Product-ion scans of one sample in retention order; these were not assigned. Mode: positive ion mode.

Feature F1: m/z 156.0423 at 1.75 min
72.9375 Th / 37; 73.9378 Th / 2; 74.0968 Th / 16; 90.9477 Th / 16; 96.9372 Th / 2; 108.9586 Th / 4; 113.9638 Th / 55; 124.1021 Th / 2; 130.0631 Th / 12; 131.9745 Th / 32; 132.9585 Th / 9; 156.0423 Th / 100

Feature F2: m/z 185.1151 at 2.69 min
54.9992 Th / 5; 84.9598 Th / 26; 99.9007 Th / 8; 185.1151 Th / 100

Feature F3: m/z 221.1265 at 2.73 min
56.0233 Th / 5; 57.0575 Th / 4; 84.9600 Th / 100; 90.9767 Th / 10; 102.9703 Th / 30; 120.9809 Th / 8; 149.0087 Th / 6; 194.1153 Th / 51; 205.9538 Th / 6; 221.1263 Th / 51

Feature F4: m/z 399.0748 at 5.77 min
51.9466 Th / 5; 56.9716 Th / 6; 58.9611 Th / 6; 105.0337 Th / 40; 149.0602 Th / 82; 162.1960 Th / 7; 171.0309 Th / 7; 179.0015 Th / 11; 197.0122 Th / 100; 215.0232 Th / 36; 220.2468 Th / 6; 233.2281 Th / 6; 262.7891 Th / 7; 267.0541 Th / 39; 369.9745 Th / 7; 371.0811 Th / 14; 380.3204 Th / 7; 399.0760 Th / 74

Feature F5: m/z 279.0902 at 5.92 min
53.9939 Th / 5; 57.0704 Th / 8; 84.9598 Th / 29; 113.8725 Th / 7; 148.8083 Th / 7; 263.1645 Th / 100; 264.1676 Th / 39; 279.0907 Th / 96

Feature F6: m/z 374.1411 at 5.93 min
275.0737 Th / 8; 279.1052 Th / 4; 291.1044 Th / 12; 305.0834 Th / 6; 307.1350 Th / 5; 319.0635 Th / 11; 321.1151 Th / 17; 332.1076 Th / 6; 333.1109 Th / 2; 335.0942 Th / 30; 350.1207 Th / 6; 351.1258 Th / 100; 352.1299 Th / 7

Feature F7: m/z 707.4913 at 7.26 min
86.0965 Th / 12; 124.9999 Th / 4; 184.0735 Th / 100; 185.0772 Th / 12; 186.0780 Th / 2; 707.4908 Th / 17

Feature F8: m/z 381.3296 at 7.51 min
61.9786 Th / 3; 71.9182 Th / 3; 72.8783 Th / 4; 129.0479 Th / 16; 145.0424 Th / 34; 184.0741 Th / 5; 193.0070 Th / 4; 229.9430 Th / 4; 297.1981 Th / 4; 347.2874 Th / 6; 381.3302 Th / 100

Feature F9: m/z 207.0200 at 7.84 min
83.0606 Th / 2; 115.9642 Th / 100; 116.9721 Th / 5; 133.9748 Th / 38; 138.9801 Th / 2; 142.9752 Th / 2; 156.9911 Th / 5; 165.1138 Th / 3; 165.9911 Th / 7; 184.0016 Th / 12

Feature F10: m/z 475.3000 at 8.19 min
57.0703 Th / 14; 124.8633 Th / 7; 251.0464 Th / 65; 307.1094 Th / 64; 363.1728 Th / 100; 394.8362 Th / 8; 396.9724 Th / 7

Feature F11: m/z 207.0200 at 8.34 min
115.9642 Th / 100; 116.9722 Th / 6; 133.9748 Th / 40; 156.9910 Th / 3; 165.1137 Th / 4; 165.9912 Th / 6; 166.0982 Th / 2; 184.0018 Th / 11

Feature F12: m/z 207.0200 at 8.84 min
115.9641 Th / 100; 116.9719 Th / 6; 133.9747 Th / 35; 148.0871 Th / 2; 156.9906 Th / 4; 165.1136 Th / 6; 165.9910 Th / 6; 184.0016 Th / 12

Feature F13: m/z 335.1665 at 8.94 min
62.0554 Th / 4; 82.9593 Th / 4; 115.9649 Th / 8; 152.9480 Th / 5; 215.0531 Th / 5; 255.0722 Th / 5; 274.1848 Th / 5; 283.1141 Th / 7; 331.1363 Th / 10; 333.1513 Th / 36; 335.1674 Th / 100

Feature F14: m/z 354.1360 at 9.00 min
57.0703 Th / 3; 71.0860 Th / 4; 72.9374 Th / 5; 90.9479 Th / 5; 113.9636 Th / 2; 128.9634 Th / 2; 154.9791 Th / 6; 156.9948 Th / 49; 172.9901 Th / 8; 175.0053 Th / 66; 191.0001 Th / 2; 198.0212 Th / 7; 217.9984 Th / 10; 218.9953 Th / 100; 219.9988 Th / 2; 237.0057 Th / 20; 242.0118 Th / 13; 331.1202 Th / 16

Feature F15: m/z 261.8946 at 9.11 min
58.0655 Th / 88; 77.0849 Th / 68; 81.9533 Th / 86; 233.9002 Th / 100

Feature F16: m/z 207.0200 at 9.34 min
115.9642 Th / 100; 116.9724 Th / 6; 124.0870 Th / 3; 133.9747 Th / 41; 148.0871 Th / 3; 156.9907 Th / 4; 165.1139 Th / 6; 165.9912 Th / 7; 166.0977 Th / 2; 184.0017 Th / 12

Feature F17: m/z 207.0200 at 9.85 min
115.9642 Th / 100; 116.9720 Th / 6; 133.9746 Th / 40; 148.0874 Th / 3; 156.9907 Th / 3; 165.1137 Th / 8; 165.9914 Th / 2; 166.0972 Th / 2; 184.0019 Th / 12

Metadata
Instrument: Q Exactive
Sample: run type: blank; method: reverse phase C18, positive ESI, Q Exactive
Data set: ABX 3D Mouse Plates 1-16
